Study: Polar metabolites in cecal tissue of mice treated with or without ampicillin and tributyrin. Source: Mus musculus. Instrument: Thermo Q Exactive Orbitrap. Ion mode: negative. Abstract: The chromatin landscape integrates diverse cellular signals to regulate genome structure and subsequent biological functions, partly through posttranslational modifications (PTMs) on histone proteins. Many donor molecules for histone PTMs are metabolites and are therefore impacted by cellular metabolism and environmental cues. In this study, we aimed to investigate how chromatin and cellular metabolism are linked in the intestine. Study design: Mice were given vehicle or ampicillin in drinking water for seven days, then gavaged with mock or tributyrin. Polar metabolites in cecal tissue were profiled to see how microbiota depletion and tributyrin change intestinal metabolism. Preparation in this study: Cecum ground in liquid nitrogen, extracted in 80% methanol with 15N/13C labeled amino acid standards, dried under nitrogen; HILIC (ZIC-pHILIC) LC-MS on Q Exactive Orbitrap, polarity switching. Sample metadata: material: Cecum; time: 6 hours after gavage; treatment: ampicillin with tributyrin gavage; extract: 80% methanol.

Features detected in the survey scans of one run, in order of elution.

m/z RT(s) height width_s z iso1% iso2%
129.039 1025 1.9e5 83 - - -
189.052 1027 9.6e4 15 - - -
186.114 1027 9.4e4 280 - - -
153.000 1027 8.8e4 29 - - -
772.219 1027 1.3e5 18 1 31 -
573.964 1029 4.0e5 17 1 25 16
625.949 1031 1.5e5 17 1 11 -
603.966 1031 1.5e5 15 1 14 5
723.914 1031 7.1e4 17 - - -
402.995 1032 5.9e5 15 1 10 -
96.960 1032 9.8e4 22 - - -
181.072 1032 9.0e4 204 - - -
289.115 1032 8.9e4 15 - - -
174.956 1032 7.9e4 116 - - -
383.062 1032 5.8e4 34 - - -
527.971 1032 9.6e4 18 1 13 -
641.922 1032 9.2e4 18 1 14 10
500.973 1032 6.0e4 15 1 12 -
106.041 1034 3.2e5 6 - - -
72.995 1034 6.1e4 9 - - -
254.913 1034 5.6e4 36 - - -
277.002 1036 1.3e5 13 1 10 -
194.997 1036 7.8e4 19 - - -
371.062 1036 7.0e4 17 - - -
196.895 1036 6.4e4 26 - - -
260.125 1036 5.7e4 17 - - -
118.051 1038 2.4e5 25 - - -
296.008 1038 2.0e5 49 1 16 -
193.035 1038 2.0e5 24 1 9 -
603.004 1038 5.6e4 15 - - -
261.007 1040 1.7e5 17 1 13 -
685.008 1040 1.4e5 17 1 21 -
587.031 1040 9.8e4 17 1 22 -
700.982 1040 8.8e4 17 1 20 -
362.051 1041 5.1e5 17 1 13 -
149.045 1041 5.8e4 17 - - -
481.050 1042 1.3e5 17 1 18 -
460.028 1042 8.1e4 15 1 18 -
258.992 1043 8.5e4 21 - - -
294.083 1043 6.5e4 25 1 28 -
652.048 1044 1.1e5 13 1 21 -
72.994 1047 1.3e5 10 - - -
423.022 1047 5.7e4 15 - - -
439.054 1048 4.5e5 12 1 16 4
469.101 1048 7.6e4 17 1 21 -
128.010 1049 3.7e5 13 - - -
182.997 1049 3.0e5 19 - - -
610.167 1049 4.5e5 17 1 25 6
455.086 1049 2.0e5 12 1 16 4
652.172 1049 1.5e5 15 1 27 10
404.014 1051 8.6e4 14 - - -
242.034 1051 7.7e4 19 - - -
202.997 1051 7.5e4 45 - - -
742.069 1051 5.1e5 15 1 25 -
620.021 1051 1.3e5 15 1 15 5
536.069 1051 8.3e4 15 1 21 7
840.047 1051 5.7e4 15 1 28 8
124.007 1055 5.5e5 19 1 3 5
175.036 1055 1.5e5 15 - - -
72.995 1055 8.4e4 12 - - -
152.002 1057 3.6e5 17 1 4 -
128.010 1057 3.6e5 8 - - -
213.008 1057 2.2e5 23 - - -
221.030 1057 2.1e5 17 - - -
111.009 1057 1.2e5 42 - - -
356.999 1057 9.9e4 17 - - -
241.060 1057 9.0e4 33 - - -
381.985 1057 7.0e4 17 - - -
519.053 1057 1.1e5 14 1 14 17
456.023 1057 6.7e4 14 1 10 -
515.126 1059 1.3e5 27 1 22 -
217.976 1061 1.5e5 19 - - -
307.151 1061 5.8e4 27 - - -
445.016 1061 1.7e5 17 1 10 -
393.008 1063 9.4e4 23 - - -
318.094 1063 8.1e4 16 - - -
71.014 1063 7.6e4 17 - - -
282.963 1063 5.8e4 21 - - -
117.019 1065 1.6e5 45 - - -
275.089 1067 2.1e5 16 1 9 -
103.999 1067 1.7e5 65 - - -
370.979 1067 1.7e5 17 - - -
62.997 1067 1.5e5 116 - - -
395.023 1068 3.5e5 14 1 11 -
873.274 1069 3.8e5 17 1 31 10
118.999 1070 3.6e5 25 - - -
427.054 1070 1.1e5 14 1 18 -
100.988 1070 8.0e4 8 - - -
72.993 1070 7.4e4 50 - - -
225.007 1070 5.9e4 25 - - -
765.101 1071 7.9e4 17 2 50 -
261.073 1072 2.8e5 16 1 11 -
243.062 1072 2.7e5 16 1 9 -
313.004 1072 7.7e4 21 - - -
128.010 1074 3.8e5 33 - - -
170.991 1074 2.1e5 21 - - -
291.018 1074 1.8e5 19 1 10 -
371.538 1074 1.5e5 17 2 32 -
120.994 1074 6.1e4 19 - - -
475.061 1075 1.9e5 12 1 16 4
